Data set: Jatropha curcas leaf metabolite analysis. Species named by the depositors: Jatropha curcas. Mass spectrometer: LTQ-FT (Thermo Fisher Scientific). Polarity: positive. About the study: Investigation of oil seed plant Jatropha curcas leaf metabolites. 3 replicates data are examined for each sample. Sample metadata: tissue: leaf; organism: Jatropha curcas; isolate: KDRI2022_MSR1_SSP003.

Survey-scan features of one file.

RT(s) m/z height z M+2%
383 610.212 4.7e3 - -
383 377.032 4.4e3 - -
384 272.129 1.1e4 - -
384 232.065 8.4e3 - -
384 1123.647 6.2e3 - -
384 249.202 5.5e3 - -
384 311.990 3.8e3 - -
386 353.611 2.0e4 - -
386 1049.264 1.7e4 - -
386 353.608 1.5e4 - -
386 875.724 1.4e4 - -
386 362.598 1.2e4 - -
386 951.398 9.0e3 - -
386 272.131 6.9e3 - -
386 359.751 5.8e3 - -
386 380.038 3.2e3 - -
388 875.255 1.9e4 1 -
388 353.613 1.5e4 - -
388 704.201 1.2e4 - -
388 304.641 1.0e4 - -
388 660.205 8.9e3 - -
388 1206.437 8.7e3 - -
388 359.745 7.5e3 - -
388 359.765 7.4e3 - -
388 381.035 6.7e3 - -
388 234.092 4.8e3 - -
391 351.134 2.0e4 - -
391 343.124 1.4e4 - -
391 522.192 1.4e4 1 -
391 325.110 9.4e3 - -
391 523.187 7.0e3 - -
391 522.173 6.7e3 - -
391 685.209 6.7e3 - -
393 704.181 1.9e4 2 -
393 381.080 1.4e4 - -
393 875.222 1.4e4 - -
393 696.225 1.3e4 - -
393 712.200 1.1e4 2 -
393 353.616 1.1e4 - -
393 366.105 9.2e3 - -
393 427.075 8.7e3 - -
393 353.597 7.3e3 - -
393 351.138 6.9e3 - -
393 266.578 5.8e3 - -
393 232.062 3.3e3 - -
395 249.206 1.8e4 - -
395 232.066 1.5e4 - -
395 362.088 1.3e4 - -
395 266.233 9.6e3 - -
395 362.094 9.6e3 - -
395 365.114 8.0e3 - -
395 533.165 8.0e3 - -
395 360.158 6.7e3 - -
395 769.153 6.4e3 - -
395 271.183 5.0e3 - -
395 702.210 4.4e3 - -
395 813.168 4.2e3 - -
395 360.163 4.0e3 - -
397 427.076 2.0e4 - -
397 607.266 1.9e4 - -
397 813.183 1.7e4 - -
397 362.154 1.3e4 - -
397 981.474 7.8e3 2 -
397 272.192 4.9e3 - -
397 427.064 3.9e3 - -
398 915.252 1.7e4 - -
398 474.124 7.2e3 - -
398 469.354 6.2e3 - -
398 589.159 6.1e3 - -
400 579.151 2.1e4 - -
400 619.140 1.0e4 - -
400 318.050 4.6e3 - -
400 288.067 4.0e3 - -
402 479.134 2.0e4 - -
402 765.198 1.1e4 - -
402 399.097 1.0e4 - -
402 787.179 8.6e3 - -
402 495.129 8.4e3 - -
402 515.083 4.7e3 - -
402 253.066 2.9e3 - -
404 469.087 1.8e4 - -
404 407.116 1.6e4 - -
404 516.134 1.1e4 - -
404 328.589 1.1e4 - -
404 404.097 9.5e3 - -
404 807.209 9.0e3 - -
404 436.096 8.6e3 - -
404 420.091 7.7e3 - -
404 637.127 6.2e3 - -
404 615.120 5.4e3 - -
404 242.087 5.0e3 - -
404 513.086 4.8e3 - -
404 308.069 4.5e3 - -
404 405.205 3.3e3 - -
404 405.458 3.2e3 - -
404 479.119 3.2e3 - -
405 308.076 1.8e4 2 -
405 256.079 8.9e3 - -
405 629.124 7.4e3 - -
405 324.068 5.1e3 - -
